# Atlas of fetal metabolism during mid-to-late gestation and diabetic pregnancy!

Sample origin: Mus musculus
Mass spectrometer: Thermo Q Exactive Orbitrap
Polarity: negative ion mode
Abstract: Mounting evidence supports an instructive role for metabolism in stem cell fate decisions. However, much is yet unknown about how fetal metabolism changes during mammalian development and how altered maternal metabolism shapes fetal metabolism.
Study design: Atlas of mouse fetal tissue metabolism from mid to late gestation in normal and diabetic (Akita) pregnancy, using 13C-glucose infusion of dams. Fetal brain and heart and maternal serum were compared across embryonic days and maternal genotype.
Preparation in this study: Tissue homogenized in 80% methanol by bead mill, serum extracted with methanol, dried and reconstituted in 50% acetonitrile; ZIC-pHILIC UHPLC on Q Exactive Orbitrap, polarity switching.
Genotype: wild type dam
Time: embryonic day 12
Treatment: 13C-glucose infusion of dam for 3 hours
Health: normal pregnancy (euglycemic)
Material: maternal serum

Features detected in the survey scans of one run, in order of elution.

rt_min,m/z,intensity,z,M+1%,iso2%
13.84,342.863,1.2e4,-,-,-
13.84,280.859,1.2e4,-,-,-
13.84,240.895,1.1e4,-,-,-
13.84,138.931,1.1e4,-,-,-
13.84,510.874,1.0e4,-,-,-
13.90,432.897,9.0e3,-,-,-
13.96,484.878,1.0e4,-,-,-
14.02,158.924,1.3e5,-,-,-
14.02,340.838,1.0e5,-,-,-
14.02,362.821,3.3e4,-,-,-
14.02,358.837,3.2e4,-,-,-
14.02,272.882,2.8e4,-,-,-
14.02,178.914,2.5e4,-,-,-
14.02,380.819,1.4e4,-,-,-
14.02,384.802,1.2e4,-,-,-
14.08,320.861,1.2e4,-,-,-
14.08,186.903,1.2e4,-,-,-
14.08,411.088,1.1e4,-,-,-
14.14,182.991,6.7e4,-,-,-
14.19,94.991,2.8e5,-,-,-
14.19,107.933,1.4e4,-,-,-
14.19,125.899,8.3e3,-,-,-
14.25,194.904,2.0e5,-,-,-
14.25,182.990,8.9e4,-,-,-
14.25,143.914,1.7e4,-,-,-
14.25,235.952,1.6e4,-,-,-
14.25,123.945,1.6e4,-,-,-
14.25,169.086,1.1e4,-,-,-
14.25,196.902,9.3e3,-,-,-
14.25,118.925,9.0e3,-,-,-
14.31,182.937,8.2e4,-,-,-
14.31,182.899,5.2e4,-,-,-
14.31,180.951,1.1e4,-,-,-
14.31,438.802,1.0e4,-,-,-
14.31,236.920,1.0e4,-,-,-
14.37,420.804,1.1e4,-,-,-
14.43,398.823,5.6e4,-,-,-
14.43,209.892,1.7e4,-,-,-
14.43,266.010,8.1e3,-,-,-
14.49,152.970,1.6e4,-,-,-
14.49,174.917,9.5e3,-,-,-
14.54,150.936,1.7e4,-,-,-
14.54,305.993,1.3e4,-,-,-
14.54,76.990,1.3e4,-,-,-
14.54,198.907,1.0e4,-,-,-
14.54,388.890,1.0e4,-,-,-
14.54,75.993,9.4e3,-,-,-
14.54,234.925,8.5e3,-,-,-
14.60,182.987,6.7e4,-,-,-
14.60,206.045,6.3e4,-,-,-
14.60,194.939,2.5e4,-,-,-
14.60,142.962,1.9e4,-,-,-
14.60,430.871,1.1e4,-,-,-
14.60,174.940,1.0e4,-,-,-
14.60,174.973,9.3e3,-,-,-
14.66,272.916,1.3e4,-,-,-
14.66,165.942,1.3e4,-,-,-
14.66,310.901,8.4e3,-,-,-
14.72,182.935,8.8e4,-,-,-
14.72,148.960,2.9e4,-,-,-
14.72,172.975,1.4e4,-,-,-
14.72,240.021,8.0e3,-,-,-
14.78,268.070,2.1e4,-,-,-
14.78,198.948,1.3e4,-,-,-
14.78,290.016,1.1e4,-,-,-
14.78,166.030,8.2e3,-,-,-
14.84,154.946,5.5e4,-,-,-
14.84,173.956,5.0e4,1,14,-
14.84,232.924,4.5e4,-,-,-
14.84,174.953,3.3e4,-,-,-
14.84,182.997,2.7e4,-,-,-
14.84,407.900,2.3e4,-,-,-
14.84,214.932,1.7e4,-,-,-
14.84,190.918,1.5e4,-,-,-
14.84,182.926,1.1e4,-,-,-
14.84,139.005,9.1e3,-,-,-
14.84,284.048,8.4e3,-,-,-
14.89,90.970,1.9e5,-,-,-
14.89,74.992,6.4e4,-,-,-
14.89,132.983,2.2e4,-,-,-
14.89,238.947,1.5e4,-,-,-
14.89,208.934,1.1e4,-,-,-
14.89,330.858,1.0e4,-,-,-
14.89,276.925,1.0e4,-,-,-
14.95,328.924,1.9e5,1,16,-
14.95,176.941,3.1e4,-,-,-
14.95,348.860,1.2e4,-,-,-
14.95,408.899,1.1e4,-,-,-
15.01,140.964,1.2e5,-,-,-
15.01,406.901,1.0e5,-,-,-
15.01,134.959,4.9e4,-,-,-
15.01,172.916,2.0e4,-,-,-
15.01,312.909,1.1e4,-,-,-
15.01,328.886,1.1e4,-,-,-
15.01,180.065,9.2e3,-,-,-
15.01,94.968,8.0e3,-,-,-
15.07,332.895,4.0e4,-,-,-
15.07,392.862,3.3e4,-,-,-
15.07,256.890,1.5e4,-,-,-
15.07,168.947,1.3e4,-,-,-
15.07,408.888,1.1e4,-,-,-
15.07,372.913,9.5e3,-,-,-
15.07,156.947,8.0e3,-,-,-
15.13,251.946,2.5e4,-,-,-
15.13,212.949,1.4e4,-,-,-
15.13,232.948,1.3e4,-,-,-
15.13,210.925,8.3e3,-,-,-
15.18,250.947,2.3e5,-,-,-
15.18,314.885,9.4e4,-,-,-
15.18,154.958,4.5e4,-,-,-
15.18,158.974,2.2e4,-,-,-
15.18,141.965,1.9e4,-,-,-
15.18,152.982,1.8e4,-,-,-
15.18,156.938,1.4e4,-,-,-
15.18,316.881,1.2e4,-,-,-
15.18,354.903,1.2e4,-,-,-
15.24,156.942,1.8e5,-,-,-
15.24,182.937,8.5e4,-,-,-
15.24,188.953,2.1e4,-,-,-
15.24,330.921,1.9e4,-,-,-
15.24,315.884,1.7e4,-,-,-
15.30,183.029,6.7e4,-,-,-
15.30,182.987,6.7e4,-,-,-
15.30,154.971,1.9e4,-,-,-
15.30,95.004,1.5e4,-,-,-
15.30,173.969,1.4e4,-,-,-
15.30,258.891,1.3e4,-,-,-
15.30,292.915,1.2e4,-,-,-
15.30,350.893,1.2e4,-,-,-
15.36,172.969,2.1e5,-,-,-
15.36,170.995,5.4e4,-,-,-
15.36,182.980,2.8e4,-,-,-
15.36,182.947,2.7e4,-,-,-
15.36,252.943,2.0e4,-,-,-
15.36,388.853,1.4e4,-,-,-
15.36,141.054,8.5e3,-,-,-
15.42,254.918,1.4e5,-,-,-
15.42,414.844,2.8e4,-,-,-
15.42,372.875,2.0e4,-,-,-
15.42,120.044,8.2e3,-,-,-
15.42,288.069,8.1e3,-,-,-
15.48,250.036,5.6e4,-,-,-
15.48,336.867,3.4e4,-,-,-
15.48,184.986,2.9e4,-,-,-
15.48,175.932,2.1e4,-,-,-
15.48,192.974,1.0e4,-,-,-
15.54,354.877,6.1e4,-,-,-
15.54,255.918,1.6e4,-,-,-
15.54,232.936,1.2e4,-,-,-
15.54,394.858,1.1e4,-,-,-
15.54,316.044,1.0e4,-,-,-
15.60,436.825,1.4e4,-,-,-
15.60,270.892,1.3e4,-,-,-
15.60,498.825,1.1e4,-,-,-
15.60,254.930,1.1e4,-,-,-
15.60,410.834,9.4e3,-,-,-
15.60,304.859,8.2e3,-,-,-
15.66,370.851,1.1e4,-,-,-
15.66,94.975,1.1e4,-,-,-
15.71,72.968,1.8e4,-,-,-
15.71,184.930,1.6e4,-,-,-
15.71,156.953,1.3e4,-,-,-
15.71,224.947,1.2e4,-,-,-
15.71,118.007,1.2e4,-,-,-
15.71,231.914,8.8e3,-,-,-
15.71,258.947,8.6e3,-,-,-
15.71,127.038,8.3e3,-,-,-
15.77,185.027,2.7e4,-,-,-
15.77,288.894,2.3e4,-,-,-
15.77,234.931,1.7e4,-,-,-
15.77,95.004,1.5e4,-,-,-
15.77,297.152,1.1e4,-,-,-
15.77,213.185,1.0e4,-,-,-
15.77,269.211,9.4e3,-,-,-
15.83,222.914,1.3e5,-,-,-
15.83,183.028,8.0e4,-,-,-
15.83,320.889,1.5e4,-,-,-
15.83,344.852,1.5e4,-,-,-
15.83,300.902,1.5e4,-,-,-
15.83,247.930,1.2e4,-,-,-
15.83,299.886,1.2e4,-,-,-
15.83,137.034,1.1e4,-,-,-
15.83,194.963,1.0e4,-,-,-
15.83,346.876,1.0e4,-,-,-
15.83,420.850,1.0e4,-,-,-
15.89,180.957,1.0e5,1,12,-
15.89,194.951,9.8e4,-,-,-
15.89,116.958,7.6e4,-,-,-
15.89,312.010,4.7e4,-,-,-
15.89,376.859,4.4e4,1,15,-
15.89,294.910,3.9e4,-,-,-
15.89,272.018,2.5e4,-,-,-
15.89,276.900,2.4e4,-,-,-
15.89,342.872,2.1e4,-,-,-
15.89,206.936,1.9e4,-,-,-
15.89,189.957,1.9e4,-,-,-
15.89,182.998,1.8e4,-,-,-
15.89,520.808,1.7e4,-,-,-
15.89,442.830,1.3e4,-,-,-
15.89,247.911,1.2e4,-,-,-
15.89,256.915,1.1e4,-,-,-
15.89,206.910,1.1e4,-,-,-
15.89,220.886,1.1e4,-,-,-
15.89,326.850,1.0e4,-,-,-
15.89,320.864,8.7e3,-,-,-
15.95,290.028,3.1e4,-,-,-
15.95,200.941,1.7e4,-,-,-
15.95,156.950,1.1e4,-,-,-
15.95,290.887,1.1e4,-,-,-
15.95,253.079,8.6e3,-,-,-
15.95,392.833,8.5e3,-,-,-
16.00,306.896,3.3e4,-,-,-
16.00,182.946,2.4e4,-,-,-
16.00,248.927,1.8e4,-,-,-
16.00,94.982,1.3e4,-,-,-
16.00,138.981,9.9e3,-,-,-
16.00,450.816,9.8e3,-,-,-
16.06,244.905,1.0e5,-,-,-
16.06,246.929,1.0e5,-,-,-
16.06,328.878,7.7e4,-,-,-
16.06,312.901,5.9e4,-,-,-
16.06,262.907,4.9e4,-,-,-
16.06,224.914,4.7e4,-,-,-
16.06,234.944,3.7e4,-,-,-
16.06,264.907,3.6e4,-,-,-
16.06,300.916,3.3e4,-,-,-
16.06,182.979,2.8e4,-,-,-
16.06,448.835,2.7e4,-,-,-
16.06,316.892,2.2e4,-,-,-
16.06,460.841,2.0e4,-,-,-
16.06,182.944,2.0e4,-,-,-
16.06,260.922,1.9e4,-,-,-
16.06,482.824,1.8e4,-,-,-
16.06,286.921,1.8e4,-,-,-
16.06,417.974,1.5e4,-,-,-
16.06,95.003,1.5e4,-,-,-
16.06,169.086,1.1e4,-,-,-
16.06,410.823,1.1e4,-,-,-
16.06,386.861,1.0e4,-,-,-
16.12,310.876,9.4e4,-,-,-
16.12,434.840,3.4e4,-,-,-
16.12,370.871,3.3e4,-,-,-
16.12,288.886,3.3e4,-,-,-
16.12,330.880,3.1e4,-,-,-
16.12,352.893,3.1e4,-,-,-
16.12,160.948,2.7e4,-,-,-
16.12,368.867,2.4e4,-,-,-
16.12,239.928,2.3e4,-,-,-
16.12,378.872,2.2e4,-,-,-
16.12,258.908,1.8e4,-,-,-
16.12,382.863,1.7e4,-,-,-
16.12,454.838,1.5e4,-,-,-
16.17,344.875,8.6e4,-,-,-
16.17,364.872,7.4e4,-,-,-
16.17,356.884,7.0e4,-,-,-
16.17,311.890,6.5e4,-,-,-
16.17,336.887,6.3e4,-,-,-
16.17,373.884,6.0e4,-,-,-
16.17,417.856,4.9e4,-,-,-
16.17,515.829,4.4e4,-,-,-
16.17,456.832,4.3e4,-,-,-
16.17,418.865,3.6e4,-,-,-
16.17,522.804,3.2e4,-,-,-
16.17,184.932,3.0e4,-,-,-
16.17,436.842,2.5e4,-,-,-
16.17,500.812,2.2e4,-,-,-
16.23,182.935,9.7e4,-,-,-
16.23,182.956,6.8e4,-,-,-
16.23,409.865,6.2e4,-,-,-
16.23,495.833,5.6e4,-,-,-
16.23,355.871,5.3e4,-,-,-
16.23,450.840,5.3e4,-,-,-
16.23,389.869,5.3e4,-,-,-
16.23,397.858,5.2e4,-,-,-
16.23,375.867,4.4e4,-,-,-
16.23,548.815,3.7e4,-,-,-
16.23,346.887,2.3e4,-,-,-
16.29,152.034,4.8e4,-,-,-
16.29,419.865,4.2e4,-,-,-
16.29,852.713,3.7e4,-,-,-
16.29,101.979,2.5e4,-,-,-
16.29,107.049,1.9e4,-,-,-
16.34,182.897,7.9e4,-,-,-
16.34,160.963,7.7e4,-,-,-
16.34,178.974,4.5e4,-,-,-
16.39,134.984,1.4e5,-,-,-
16.39,79.863,2.3e4,-,-,-
16.45,100.994,3.3e5,-,-,-
16.45,166.931,1.8e5,-,-,-
16.45,162.935,1.3e5,-,-,-
16.45,184.938,1.1e5,-,-,-
16.45,860.042,1.0e5,-,-,-
16.45,144.954,5.8e4,-,-,-
16.50,683.436,1.9e5,-,-,-
16.50,877.703,1.2e5,-,-,-
16.50,950.683,1.1e5,-,-,-
16.50,749.758,1.1e5,-,-,-
16.50,184.976,9.0e4,-,-,-
16.55,294.850,2.8e5,-,-,-
16.55,162.982,2.0e5,-,-,-
16.55,400.958,2.0e5,-,-,-
16.55,270.978,1.9e5,-,-,-
16.55,844.719,1.7e5,-,-,-
16.55,188.925,1.7e5,-,-,-
16.55,122.959,1.6e5,-,-,-
16.55,206.983,1.6e5,-,-,-
16.55,184.940,1.6e5,-,-,-
16.55,143.031,1.5e5,-,-,-
16.55,163.993,1.4e5,-,-,-
16.55,228.913,1.4e5,-,-,-
16.55,362.890,1.2e5,-,-,-
16.55,180.959,1.2e5,-,-,-
16.55,580.310,1.1e5,-,-,-
16.55,290.931,1.1e5,-,-,-
16.55,746.747,1.0e5,-,-,-
16.55,983.668,1.0e5,-,-,-
16.55,100.997,1.0e5,-,-,-
16.55,269.958,8.8e4,-,-,-
16.55,772.241,8.2e4,-,-,-
16.55,149.977,7.3e4,-,-,-
16.55,246.897,6.4e4,-,-,-
16.55,184.933,5.6e4,-,-,-
16.61,771.739,3.1e5,-,-,-
16.61,270.941,2.9e5,-,-,-
16.61,164.976,2.8e5,-,-,-
16.61,204.969,2.8e5,-,-,-
16.61,256.926,2.8e5,-,-,-
16.61,462.866,2.6e5,-,-,-
16.61,166.948,2.5e5,-,-,-
16.61,383.887,2.5e5,-,-,-
16.61,791.736,2.5e5,-,-,-
16.61,190.953,2.2e5,-,-,-
16.61,140.994,2.1e5,-,-,-
16.61,696.774,2.0e5,-,-,-
16.61,140.932,2.0e5,-,-,-
16.61,707.767,1.9e5,-,-,-
16.61,250.939,1.9e5,-,-,-
16.61,310.934,1.8e5,-,-,-
16.61,758.749,1.8e5,-,-,-
16.61,296.917,1.7e5,-,-,-
16.61,376.905,1.7e5,-,-,-
16.61,760.749,1.7e5,-,-,-
16.61,202.951,1.6e5,-,-,-
16.61,131.966,1.6e5,-,-,-
16.61,568.830,1.6e5,-,-,-
16.61,897.701,1.6e5,-,-,-
16.61,431.866,1.4e5,-,-,-
16.61,838.054,1.4e5,-,-,-
16.61,489.851,1.4e5,-,-,-
16.61,183.023,1.4e5,-,-,-
16.61,866.712,1.4e5,-,-,-
16.61,732.090,1.3e5,-,-,-
16.61,199.954,1.3e5,-,-,-
16.61,873.375,1.3e5,-,-,-
16.61,134.971,1.2e5,-,-,-
16.61,168.971,1.2e5,-,-,-
16.61,465.854,1.2e5,-,-,-
16.61,970.677,1.2e5,-,-,-
16.61,537.830,1.2e5,-,-,-
16.61,686.274,1.2e5,-,-,-
16.61,321.913,1.2e5,-,-,-
16.61,166.926,1.2e5,-,-,-
16.61,286.924,1.1e5,-,-,-
16.61,767.412,1.1e5,-,-,-
16.61,205.006,1.0e5,-,-,-
16.61,250.919,9.9e4,-,-,-
16.61,144.993,9.7e4,-,-,-
16.61,165.013,9.1e4,-,-,-
16.61,271.937,8.7e4,-,-,-
16.61,83.724,8.7e4,-,-,-
16.61,291.894,8.6e4,-,-,-
16.61,91.242,8.5e4,-,-,-
16.61,347.957,8.4e4,-,-,-
16.61,780.757,7.9e4,-,-,-
16.61,895.364,7.9e4,-,-,-
16.61,306.920,7.5e4,-,-,-
16.61,109.984,7.5e4,-,-,-
16.61,813.730,7.0e4,-,-,-
16.61,158.987,6.5e4,-,-,-
16.61,394.850,6.0e4,-,-,-
16.61,103.411,5.8e4,-,-,-
16.61,115.000,5.6e4,-,-,-
16.66,122.957,3.3e5,-,-,-
16.66,601.803,3.3e5,-,-,-
16.66,399.882,3.2e5,-,-,-
16.66,449.859,3.1e5,-,-,-
16.66,303.908,3.0e5,-,-,-
16.66,124.000,2.8e5,-,-,-
16.66,294.916,2.7e5,-,-,-
16.66,400.893,2.7e5,-,-,-
16.66,122.970,2.7e5,-,-,-
16.66,802.737,2.7e5,-,-,-
16.66,228.908,2.5e5,-,-,-
16.66,81.989,2.3e5,-,-,-
16.66,334.733,2.1e5,-,-,-
16.66,334.916,2.0e5,-,-,-
16.66,372.892,1.9e5,-,-,-
16.66,162.951,1.8e5,-,-,-
16.66,613.295,1.8e5,-,-,-
16.66,122.973,1.8e5,-,-,-
